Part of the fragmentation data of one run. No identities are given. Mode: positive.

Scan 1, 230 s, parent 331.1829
mz[86.1008]=48|mz[107.0874]=44|mz[109.1063]=49|mz[110.0746]=133|mz[120.0856]=100|mz[131.0893]=48|mz[133.1024]=44|mz[137.0634]=72|mz[145.1044]=77|mz[160.0776]=73|mz[175.1165]=45|mz[183.1198]=48|mz[211.1501]=45|mz[225.0911]=92|mz[241.1967]=66|mz[251.1808]=52|mz[259.1532]=999|mz[260.1543]=69|mz[269.1905]=101|mz[273.1693]=55|mz[287.2011]=71|mz[316.0647]=57

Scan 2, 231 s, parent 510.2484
mz[120.0851]=59|mz[148.0067]=73|mz[157.9908]=215|mz[174.0237]=83|mz[188.0375]=267|mz[202.0157]=50|mz[215.1288]=312|mz[255.1588]=62|mz[260.0585]=461|mz[273.1686]=503|mz[274.1727]=67|mz[313.2009]=57|mz[318.1006]=149|mz[331.2113]=369|mz[332.2142]=73|mz[357.2259]=999|mz[358.2305]=201|mz[376.1417]=285|mz[434.1826]=283|mz[435.1865]=65|mz[492.2238]=50|mz[508.2240]=50

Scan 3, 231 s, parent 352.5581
mz[69.0750]=84|mz[83.0646]=84|mz[84.0850]=201|mz[86.1002]=761|mz[110.0748]=999|mz[120.0838]=255|mz[124.0784]=82|mz[129.1059]=183|mz[130.0900]=179|mz[134.1007]=86|mz[147.1165]=187|mz[166.0642]=144|mz[167.0968]=304|mz[177.1038]=111|mz[195.0892]=663|mz[196.0980]=176|mz[199.1852]=92|mz[251.1539]=145|mz[262.1418]=307|mz[308.1741]=121|mz[324.1473]=259|mz[342.1580]=236

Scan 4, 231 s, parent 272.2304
mz[81.0741]=38|mz[95.0892]=42|mz[222.1876]=238|mz[254.2133]=999|mz[255.2169]=100

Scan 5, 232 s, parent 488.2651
mz[86.1006]=60|mz[108.0151]=221|mz[120.0842]=46|mz[126.0250]=112|mz[152.0408]=264|mz[166.0554]=242|mz[180.0351]=351|mz[181.0372]=36|mz[198.0456]=30|mz[238.0764]=999|mz[239.0794]=109|mz[240.0730]=53|mz[263.1420]=37

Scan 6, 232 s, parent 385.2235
mz[86.0992]=58|mz[105.0745]=39|mz[107.0526]=209|mz[110.0758]=52|mz[120.0838]=74|mz[121.0676]=38|mz[124.0789]=73|mz[126.0945]=90|mz[133.1063]=39|mz[137.0627]=59|mz[138.0962]=40|mz[149.0621]=72|mz[149.1004]=39|mz[167.0726]=42|mz[177.0576]=46|mz[180.1041]=999|mz[181.1066]=126|mz[197.1325]=40|mz[220.1354]=590|mz[221.1392]=68|mz[237.1634]=278|mz[283.1012]=68

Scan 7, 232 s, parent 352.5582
mz[84.0851]=206|mz[86.1008]=755|mz[110.0750]=999|mz[120.0842]=233|mz[122.0743]=86|mz[129.1046]=144|mz[130.0904]=103|mz[147.1178]=101|mz[152.0759]=62|mz[166.0634]=164|mz[167.0948]=218|mz[168.1035]=90|mz[177.1045]=93|mz[195.0900]=509|mz[196.0981]=242|mz[199.1836]=69|mz[251.1504]=79|mz[262.1426]=190|mz[308.1740]=64|mz[314.1612]=61|mz[324.1492]=197|mz[342.1603]=143

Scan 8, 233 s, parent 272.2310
mz[81.0737]=43|mz[95.0894]=42|mz[222.1875]=188|mz[254.2140]=999|mz[255.2168]=118

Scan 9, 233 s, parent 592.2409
mz[116.0743]=56|mz[120.0844]=50|mz[126.0253]=122|mz[199.1503]=60|mz[209.1352]=999|mz[210.1383]=174|mz[215.1431]=55|mz[223.1513]=40|mz[227.1458]=149|mz[263.1402]=94|mz[293.1915]=61|mz[315.2133]=107|mz[333.2241]=724|mz[334.2256]=165|mz[351.2336]=403|mz[352.2352]=97|mz[458.2378]=157|mz[459.2397]=50|mz[476.2479]=553|mz[477.2508]=207|mz[478.2472]=59|mz[494.2603]=70

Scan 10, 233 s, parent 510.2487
mz[86.1013]=232|mz[120.0844]=395|mz[136.0786]=263|mz[137.0631]=135|mz[157.9916]=146|mz[180.1056]=454|mz[184.0770]=162|mz[188.0363]=161|mz[197.1288]=137|mz[206.1196]=200|mz[215.1296]=247|mz[229.1596]=179|mz[260.0607]=281|mz[273.1692]=309|mz[286.0735]=323|mz[328.1218]=221|mz[331.2130]=402|mz[332.2170]=138|mz[357.2260]=999|mz[358.2306]=196|mz[376.1431]=263|mz[434.1834]=292

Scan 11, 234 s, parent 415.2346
mz[72.0855]=118|mz[107.0529]=350|mz[137.0630]=846|mz[138.0665]=84|mz[149.0624]=111|mz[179.0731]=135|mz[220.1360]=999|mz[221.1390]=156|mz[237.1626]=564|mz[238.1658]=80|mz[250.1464]=811|mz[251.1494]=139|mz[267.1730]=518|mz[268.1760]=72

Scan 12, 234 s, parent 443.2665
mz[107.0528]=141|mz[130.1260]=243|mz[149.0624]=35|mz[206.1204]=999|mz[207.1237]=134|mz[277.1941]=98|mz[278.1775]=220|mz[279.1817]=44|mz[295.2044]=381|mz[296.2071]=76

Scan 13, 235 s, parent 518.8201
mz[86.1006]=435|mz[116.0742]=198|mz[120.0840]=999|mz[129.1069]=137|mz[130.0893]=188|mz[140.0743]=503|mz[147.1164]=375|mz[171.1158]=199|mz[184.1093]=152|mz[185.0947]=173|mz[202.1207]=181|mz[211.1472]=197|mz[212.1056]=201|mz[221.1309]=154|mz[229.1575]=437|mz[233.1685]=230|mz[257.1514]=142|mz[260.1982]=336|mz[263.1424]=148|mz[270.1447]=228|mz[359.1751]=170|mz[509.8055]=138

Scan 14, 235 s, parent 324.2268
mz[79.0597]=60|mz[86.1008]=303|mz[91.0580]=212|mz[93.0739]=76|mz[105.0736]=459|mz[107.0536]=58|mz[107.0889]=101|mz[109.0683]=163|mz[119.0894]=151|mz[129.0735]=89|mz[131.0887]=378|mz[132.1046]=170|mz[133.0689]=70|mz[133.1046]=999|mz[134.1073]=71|mz[147.1198]=306|mz[149.1001]=319|mz[151.0786]=215|mz[151.1155]=119|mz[157.1045]=107|mz[175.1145]=251|mz[193.1246]=181

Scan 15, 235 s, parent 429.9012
mz[86.1003]=495|mz[110.0751]=523|mz[116.0731]=129|mz[120.0846]=999|mz[129.1062]=228|mz[130.0900]=169|mz[147.1171]=239|mz[157.1351]=213|mz[159.0939]=163|mz[167.0931]=204|mz[180.1038]=423|mz[181.1086]=136|mz[185.1317]=176|mz[187.0911]=119|mz[195.0917]=196|mz[199.1840]=124|mz[236.1281]=163|mz[261.1590]=270|mz[294.1602]=189|mz[375.2014]=225|mz[427.2300]=174|mz[428.2214]=120

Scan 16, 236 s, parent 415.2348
mz[72.0855]=147|mz[107.0525]=325|mz[120.0842]=48|mz[137.0629]=762|mz[138.0657]=72|mz[149.0628]=113|mz[159.0943]=30|mz[179.0732]=121|mz[220.1356]=999|mz[221.1390]=136|mz[237.1620]=544|mz[238.1653]=71|mz[250.1459]=788|mz[251.1495]=134|mz[267.1726]=474|mz[268.1752]=80

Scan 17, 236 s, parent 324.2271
mz[81.0756]=116|mz[86.1001]=370|mz[91.0580]=209|mz[93.0741]=102|mz[105.0738]=559|mz[107.0528]=100|mz[109.0686]=133|mz[119.0886]=194|mz[121.1037]=119|mz[131.0888]=352|mz[132.1050]=267|mz[133.1042]=999|mz[134.1063]=100|mz[147.0837]=118|mz[147.1202]=371|mz[149.0989]=325|mz[151.0771]=207|mz[151.1147]=227|mz[157.1053]=136|mz[175.1150]=256|mz[180.1034]=100|mz[193.1259]=130

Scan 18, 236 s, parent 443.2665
mz[107.0528]=185|mz[130.1264]=170|mz[136.0784]=34|mz[137.0628]=161|mz[149.0629]=55|mz[179.0744]=49|mz[206.1200]=999|mz[207.1239]=138|mz[250.1464]=389|mz[251.1485]=58|mz[267.1731]=307|mz[268.1766]=47|mz[275.1777]=42|mz[277.1941]=94|mz[278.1779]=209|mz[279.1808]=44|mz[295.2041]=330|mz[296.2059]=65

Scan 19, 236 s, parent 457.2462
mz[70.0695]=85|mz[86.0998]=180|mz[107.0524]=183|mz[116.0741]=46|mz[126.0952]=246|mz[127.0990]=34|mz[134.0647]=59|mz[143.1220]=137|mz[144.1050]=252|mz[145.1073]=45|mz[187.1474]=47|mz[199.1841]=149|mz[206.1202]=999|mz[207.1227]=124|mz[227.1801]=65|mz[229.1572]=729|mz[230.1602]=92|mz[291.1727]=139|mz[292.1552]=184|mz[293.1561]=36|mz[309.1836]=432|mz[310.1833]=85

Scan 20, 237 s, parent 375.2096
mz[95.0899]=34|mz[107.0895]=31|mz[109.0692]=32|mz[109.1042]=44|mz[111.0835]=47|mz[119.0903]=43|mz[121.1038]=48|mz[133.1045]=44|mz[135.1206]=64|mz[137.0621]=40|mz[145.1042]=37|mz[170.0619]=33|mz[286.0790]=30|mz[303.1801]=999|mz[304.1858]=178

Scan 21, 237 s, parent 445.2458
mz[72.0854]=62|mz[137.0628]=700|mz[138.0662]=69|mz[179.0731]=142|mz[250.1461]=999|mz[251.1494]=170|mz[267.1726]=728|mz[268.1760]=123

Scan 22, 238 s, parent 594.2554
mz[126.0252]=163|mz[199.1507]=36|mz[208.0664]=222|mz[209.1348]=39|mz[227.1456]=130|mz[229.1609]=45|mz[253.1611]=91|mz[317.2288]=122|mz[320.1637]=42|mz[335.2389]=728|mz[336.2421]=214|mz[352.1595]=55|mz[353.2498]=203|mz[354.2538]=52|mz[378.1748]=47|mz[460.2533]=605|mz[461.2560]=210|mz[462.2563]=51|mz[478.2639]=999|mz[479.2667]=326|mz[480.2644]=82|mz[496.2739]=47

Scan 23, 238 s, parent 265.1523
mz[95.0895]=115|mz[97.0335]=126|mz[105.0736]=154|mz[107.0883]=207|mz[117.0734]=150|mz[119.0894]=136|mz[123.0837]=401|mz[133.0660]=150|mz[137.0628]=379|mz[141.0946]=207|mz[145.0704]=118|mz[145.1049]=169|mz[147.0843]=208|mz[151.0788]=142|mz[157.1045]=120|mz[165.0929]=159|mz[167.1099]=999|mz[201.1294]=187|mz[203.1462]=134|mz[219.1410]=143|mz[247.1353]=137|mz[249.1495]=177

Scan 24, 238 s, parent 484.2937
mz[86.1022]=72|mz[107.0506]=48|mz[110.0747]=42|mz[114.0953]=44|mz[120.0842]=50|mz[149.0618]=43|mz[156.0787]=55|mz[159.0960]=37|mz[171.1525]=74|mz[180.1035]=86|mz[205.1372]=70|mz[206.1196]=999|mz[207.1239]=247|mz[238.0732]=52|mz[248.1288]=37|mz[277.1924]=195|mz[318.2186]=449|mz[319.2134]=145|mz[320.2107]=47|mz[336.2301]=387|mz[337.2324]=114|mz[482.2827]=74

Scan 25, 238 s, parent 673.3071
mz[86.0993]=88|mz[120.0827]=92|mz[177.0578]=204|mz[182.0835]=145|mz[215.1435]=89|mz[244.0937]=84|mz[263.1408]=94|mz[267.1741]=147|mz[299.1775]=81|mz[301.1568]=96|mz[343.1674]=423|mz[344.1753]=999|mz[345.1797]=288|mz[428.2121]=162|mz[443.2206]=96|mz[469.2595]=327|mz[470.2664]=110|mz[478.2634]=130|mz[534.2195]=233|mz[548.2070]=237|mz[549.2029]=111|mz[552.2274]=103

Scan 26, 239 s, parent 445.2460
mz[72.0854]=67|mz[137.0629]=740|mz[138.0663]=74|mz[179.0733]=142|mz[250.1461]=999|mz[251.1494]=173|mz[267.1727]=655|mz[268.1761]=109

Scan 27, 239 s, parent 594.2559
mz[126.0252]=173|mz[199.1506]=44|mz[208.0666]=242|mz[227.1457]=141|mz[229.1600]=52|mz[253.1604]=100|mz[317.2282]=126|mz[318.2323]=33|mz[320.1624]=44|mz[335.2390]=758|mz[336.2424]=201|mz[352.1597]=54|mz[353.2495]=227|mz[354.2533]=58|mz[378.1756]=50|mz[460.2528]=625|mz[461.2568]=201|mz[462.2562]=50|mz[478.2637]=999|mz[479.2669]=351|mz[480.2650]=87|mz[496.2749]=43

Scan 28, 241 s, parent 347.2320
mz[105.0737]=103|mz[107.0882]=69|mz[121.1041]=76|mz[131.0879]=79|mz[133.1049]=76|mz[143.0902]=64|mz[145.1040]=59|mz[147.1192]=88|mz[157.1064]=109|mz[159.1199]=165|mz[161.1346]=118|mz[173.1348]=92|mz[228.0509]=168|mz[251.1799]=55|mz[253.1957]=57|mz[273.1693]=999|mz[274.1720]=83|mz[283.2054]=58|mz[309.0923]=72|mz[311.2048]=91|mz[329.2117]=128|mz[345.1899]=679

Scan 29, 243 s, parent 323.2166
mz[59.0548]=90|mz[73.0321]=49|mz[91.0589]=51|mz[93.0734]=55|mz[103.0787]=281|mz[105.0727]=51|mz[107.0538]=102|mz[107.0886]=65|mz[109.0679]=54|mz[109.1038]=54|mz[117.0934]=48|mz[119.0886]=81|mz[120.0849]=48|mz[131.0735]=999|mz[132.0778]=43|mz[147.0477]=60|mz[147.1200]=81|mz[160.0782]=50|mz[161.1352]=49|mz[164.0745]=52|mz[182.1208]=46|mz[206.1185]=50

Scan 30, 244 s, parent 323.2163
mz[59.0550]=81|mz[73.0327]=56|mz[81.0759]=31|mz[85.0689]=101|mz[103.0783]=259|mz[107.0899]=32|mz[117.0940]=51|mz[131.0732]=999|mz[132.0770]=56|mz[133.1044]=36|mz[148.0786]=61|mz[149.0823]=83|mz[150.0826]=31|mz[167.0903]=56|mz[177.0770]=40|mz[195.0891]=37

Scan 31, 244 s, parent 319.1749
mz[106.0683]=62|mz[124.0799]=31|mz[132.0834]=56|mz[134.0631]=231|mz[135.0702]=70|mz[136.0772]=45|mz[148.0784]=999|mz[149.0841]=121|mz[166.0890]=690|mz[167.0927]=66|mz[176.0736]=194|mz[194.0838]=692|mz[195.0874]=74|mz[231.1521]=30|mz[259.1456]=59|mz[273.1614]=31

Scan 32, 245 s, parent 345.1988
mz[273.1695]=999|mz[274.1725]=114

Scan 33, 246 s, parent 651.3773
mz[116.0737]=213|mz[229.1569]=293|mz[261.1621]=173|mz[264.1248]=667|mz[282.1355]=476|mz[311.1776]=483|mz[339.1727]=360|mz[341.1877]=673|mz[359.1987]=999|mz[360.2013]=249|mz[369.1836]=508|mz[377.2094]=402|mz[387.1931]=661|mz[388.1967]=207|mz[395.2184]=160|mz[405.2047]=306|mz[452.2553]=330|mz[482.2678]=333|mz[500.2755]=323|mz[518.2873]=164|mz[567.3177]=178|mz[597.3281]=177

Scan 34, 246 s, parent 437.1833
mz[95.0894]=71|mz[103.0765]=50|mz[116.0741]=51|mz[120.0849]=155|mz[121.1052]=50|mz[126.0247]=180|mz[131.0736]=78|mz[133.1035]=64|mz[145.1044]=58|mz[147.0479]=59|mz[177.0557]=73|mz[204.1031]=50|mz[231.1203]=49|mz[263.0809]=57|mz[306.0535]=51|mz[349.0704]=77|mz[366.0967]=132|mz[378.0996]=999|mz[379.1016]=393|mz[420.1443]=474|mz[421.1495]=107|mz[421.3079]=71

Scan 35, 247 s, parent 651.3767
mz[116.0742]=185|mz[212.1305]=209|mz[229.1571]=276|mz[233.1662]=133|mz[261.1608]=153|mz[264.1249]=707|mz[282.1363]=473|mz[311.1774]=519|mz[339.1730]=356|mz[341.1880]=524|mz[359.1980]=999|mz[360.2005]=254|mz[369.1835]=412|mz[377.2093]=314|mz[387.1935]=694|mz[388.1948]=191|mz[395.2208]=144|mz[405.2037]=289|mz[452.2558]=274|mz[482.2670]=225|mz[500.2744]=288|mz[597.3317]=139

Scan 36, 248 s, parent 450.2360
mz[70.0692]=53|mz[86.0999]=40|mz[116.0739]=400|mz[120.0839]=999|mz[121.0884]=78|mz[137.0630]=76|mz[142.0903]=45|mz[147.1190]=30|mz[159.0946]=45|mz[160.1005]=108|mz[179.0739]=91|mz[225.0786]=81|mz[226.0332]=40|mz[229.1567]=63|mz[263.1393]=66

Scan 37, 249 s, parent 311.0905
mz[92.0534]=170|mz[108.0480]=342|mz[141.0566]=40|mz[154.0641]=116|mz[155.0714]=93|mz[156.0140]=415|mz[156.0798]=999|mz[157.0818]=62|mz[173.0606]=68|mz[218.0258]=72|mz[230.0821]=38|mz[245.1050]=109

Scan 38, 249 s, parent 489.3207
mz[86.1005]=262|mz[116.0739]=223|mz[120.0838]=436|mz[121.0869]=49|mz[229.1563]=161|mz[233.1669]=999|mz[234.1697]=177|mz[261.1616]=480|mz[262.1646]=96|mz[374.2467]=30

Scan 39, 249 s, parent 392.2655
mz[86.1004]=192|mz[103.0585]=33|mz[120.0838]=999|mz[121.0868]=73|mz[233.1673]=206|mz[234.1699]=36|mz[245.1877]=76|mz[261.1617]=30|mz[271.1003]=44|mz[313.1082]=74

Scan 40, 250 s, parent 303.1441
mz[105.0743]=58|mz[120.0856]=67|mz[121.0924]=71|mz[121.1043]=81|mz[124.0785]=112|mz[128.0525]=76|mz[133.1050]=94|mz[135.0837]=60|mz[138.0936]=76|mz[146.0635]=999|mz[148.0783]=216|mz[149.0995]=60|mz[180.1048]=430|mz[215.0845]=74|mz[215.1191]=77|mz[229.1359]=317|mz[243.0669]=71|mz[243.1158]=90|mz[257.1314]=451|mz[258.1349]=77|mz[259.1446]=80|mz[285.1264]=80

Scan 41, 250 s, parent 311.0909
mz[92.0530]=225|mz[108.0478]=395|mz[110.0631]=32|mz[127.0531]=34|mz[141.0564]=45|mz[154.0641]=106|mz[155.0712]=77|mz[156.0144]=383|mz[156.0797]=999|mz[157.0829]=55|mz[173.0612]=80|mz[218.0246]=73|mz[230.0810]=48|mz[245.1052]=115

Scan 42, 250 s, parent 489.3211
mz[86.1005]=310|mz[116.0738]=257|mz[120.0839]=505|mz[121.0871]=48|mz[229.1568]=186|mz[233.1670]=999|mz[234.1700]=181|mz[261.1617]=430|mz[262.1643]=82

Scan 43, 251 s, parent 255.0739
mz[91.0576]=89|mz[119.0502]=93|mz[128.0657]=65|mz[129.0728]=69|mz[133.0320]=79|mz[137.0260]=599|mz[143.0872]=79|mz[145.0321]=99|mz[149.0239]=55|mz[152.0657]=77|mz[153.0723]=200|mz[157.0691]=82|mz[171.0834]=137|mz[181.0686]=463|mz[182.0718]=72|mz[184.0525]=58|mz[199.0778]=999|mz[200.0804]=132|mz[209.0714]=94|mz[227.0723]=681|mz[228.0765]=57|mz[237.0567]=246

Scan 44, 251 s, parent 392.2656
mz[81.0730]=81|mz[86.1003]=168|mz[93.0736]=52|mz[120.0837]=999|mz[121.1015]=70|mz[123.0836]=50|mz[125.0993]=62|mz[133.1044]=62|mz[135.1193]=60|mz[145.1013]=55|mz[233.1682]=177|mz[245.1880]=62|mz[268.1191]=54|mz[271.0986]=53|mz[313.1089]=166|mz[314.1125]=51|mz[317.1934]=320|mz[318.1983]=376|mz[319.2003]=50|mz[344.1083]=69|mz[389.2156]=134|mz[390.2206]=247

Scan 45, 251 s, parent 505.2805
mz[86.0996]=215|mz[116.0740]=261|mz[119.0883]=58|mz[120.0842]=999|mz[121.0873]=118|mz[126.0255]=235|mz[131.0745]=74|mz[144.1052]=84|mz[145.0637]=63|mz[159.0927]=91|mz[175.1516]=106|mz[185.1338]=79|mz[187.1463]=56|mz[203.1452]=130|mz[215.1413]=168|mz[221.1557]=267|mz[243.1370]=116|mz[263.1424]=138|mz[381.2762]=84|mz[382.2613]=545|mz[383.2657]=176|mz[435.2566]=158

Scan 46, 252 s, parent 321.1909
mz[83.0895]=129|mz[108.0841]=720|mz[109.0884]=42|mz[126.0947]=315|mz[134.0633]=81|mz[134.0997]=63|mz[136.0789]=738|mz[137.0829]=64|mz[148.0786]=316|mz[149.0856]=64|mz[150.0944]=999|mz[151.0972]=57|mz[166.0891]=201|mz[168.1045]=654|mz[176.0728]=57|mz[178.0890]=385|mz[194.0844]=211|mz[195.0866]=47|mz[196.0985]=273|mz[233.1657]=96|mz[261.1631]=59|mz[275.1767]=77

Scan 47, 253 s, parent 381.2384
mz[81.0732]=82|mz[105.0726]=126|mz[107.0886]=81|mz[119.0525]=84|mz[119.0884]=152|mz[131.0896]=111|mz[147.0471]=999|mz[147.1194]=948|mz[148.0513]=113|mz[148.1226]=79|mz[151.0772]=96|mz[157.1045]=78|mz[165.1278]=82|mz[175.1145]=741|mz[176.1179]=154|mz[193.1249]=850|mz[194.1260]=82|mz[235.1489]=104|mz[271.1395]=71|mz[301.1582]=169|mz[345.2084]=359|mz[363.2214]=201

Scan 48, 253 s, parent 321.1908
mz[83.0904]=215|mz[108.0840]=710|mz[109.0889]=75|mz[120.0846]=61|mz[126.0948]=332|mz[131.0872]=64|mz[133.1038]=58|mz[136.0790]=914|mz[137.0816]=99|mz[145.1064]=57|mz[148.0782]=356|mz[149.0841]=68|mz[150.0943]=999|mz[151.0976]=93|mz[166.0892]=199|mz[168.1057]=633|mz[176.0717]=66|mz[178.0884]=233|mz[194.0843]=194|mz[196.0999]=314|mz[233.1673]=76|mz[261.1624]=82

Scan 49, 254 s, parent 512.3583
mz[70.0695]=68|mz[86.1010]=129|mz[126.0251]=77|mz[143.1211]=309|mz[171.1156]=147|mz[183.1515]=47|mz[211.1474]=42|mz[229.1570]=999|mz[230.1604]=140|mz[337.2539]=67|mz[342.2417]=55|mz[355.2621]=31|mz[462.2690]=65

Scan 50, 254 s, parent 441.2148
mz[117.0374]=47|mz[145.0318]=332|mz[149.0625]=34|mz[177.0576]=999|mz[178.0609]=131|mz[265.1566]=93

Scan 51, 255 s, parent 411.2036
mz[117.0362]=50|mz[119.0524]=47|mz[145.0313]=380|mz[146.0348]=45|mz[147.0471]=448|mz[148.0494]=47|mz[149.0626]=51|mz[177.0574]=999|mz[178.0609]=119|mz[218.1207]=37|mz[235.1456]=82|mz[265.1554]=57

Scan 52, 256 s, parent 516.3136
mz[126.0248]=999|mz[145.1042]=80|mz[147.1198]=143|mz[159.1203]=255|mz[161.1351]=200|mz[173.1337]=85|mz[175.1511]=88|mz[199.1503]=107|mz[208.0663]=206|mz[213.1661]=82|mz[229.1584]=91|mz[300.1300]=61|mz[319.2429]=226|mz[337.2536]=568|mz[338.2571]=179|mz[355.2653]=294|mz[356.2691]=80|mz[437.3045]=58|mz[462.2694]=493|mz[463.2704]=156|mz[480.2793]=286|mz[481.2807]=96

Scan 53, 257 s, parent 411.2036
mz[117.0363]=63|mz[119.0526]=41|mz[145.0315]=403|mz[146.0349]=43|mz[147.0469]=481|mz[148.0497]=40|mz[149.0623]=58|mz[177.0573]=999|mz[178.0608]=118|mz[218.1203]=31|mz[235.1453]=63|mz[265.1583]=58

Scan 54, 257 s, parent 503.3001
mz[86.1003]=39|mz[112.1150]=107|mz[116.0738]=207|mz[120.0837]=200|mz[126.1313]=43|mz[127.0899]=37|mz[169.1367]=269|mz[197.1312]=58|mz[213.1622]=999|mz[214.1660]=123|mz[241.1564]=375|mz[242.1590]=67|mz[263.1409]=259|mz[264.1443]=53|mz[388.2234]=32

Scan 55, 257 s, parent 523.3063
mz[70.0697]=97|mz[86.1003]=57|mz[120.0839]=277|mz[233.1672]=157|mz[261.1616]=32|mz[263.1413]=999|mz[264.1444]=178

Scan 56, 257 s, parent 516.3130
mz[126.0252]=999|mz[145.1042]=70|mz[147.1191]=133|mz[159.1195]=219|mz[161.1360]=166|mz[173.1342]=79|mz[175.1510]=70|mz[177.1296]=72|mz[185.1342]=66|mz[199.1499]=111|mz[208.0663]=125|mz[213.1657]=76|mz[309.2606]=57|mz[319.2422]=161|mz[337.2550]=456|mz[338.2584]=134|mz[355.2654]=268|mz[356.2689]=66|mz[462.2686]=421|mz[463.2715]=138|mz[480.2791]=240|mz[481.2784]=64

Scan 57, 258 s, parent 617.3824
mz[70.0699]=58|mz[86.1002]=82|mz[129.0694]=32|mz[169.1365]=39|mz[196.1469]=124|mz[197.1311]=246|mz[211.1454]=36|mz[214.1575]=784|mz[215.1598]=92|mz[224.1416]=166|mz[225.1273]=72|mz[242.1521]=652|mz[243.1550]=94|mz[263.1410]=999|mz[264.1445]=178|mz[337.2249]=115|mz[338.2104]=90|mz[355.2358]=405|mz[356.2391]=83|mz[376.2246]=114|mz[377.2281]=31|mz[599.3562]=34

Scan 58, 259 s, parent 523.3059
mz[70.0698]=127|mz[86.1000]=62|mz[120.0839]=322|mz[233.1665]=149|mz[234.1702]=33|mz[261.1618]=33|mz[263.1409]=999|mz[264.1443]=182

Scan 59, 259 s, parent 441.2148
mz[117.0367]=36|mz[145.0314]=309|mz[146.0347]=31|mz[149.0623]=36|mz[177.0573]=999|mz[178.0608]=119|mz[265.1570]=98

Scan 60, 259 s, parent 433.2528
mz[110.0742]=35|mz[120.0835]=38|mz[133.1053]=32|mz[137.0615]=38|mz[145.1035]=31|mz[147.1208]=32|mz[159.0959]=60|mz[180.1030]=49|mz[247.0868]=31|mz[272.1762]=33|mz[351.1866]=77|mz[361.2204]=999|mz[362.2240]=160|mz[369.1961]=37|mz[375.2344]=37

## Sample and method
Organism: Mus musculus
Instrument: impact
Sample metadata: latitude and longitude as deposited: 32.84 N, 117.26 W; health: healthy; material: feces; extract: 50% methanol; treatment: uninfected control; infection phase: post; method: LC-MS C18 positive ESI, maXis Impact; time: day 35 post-infection
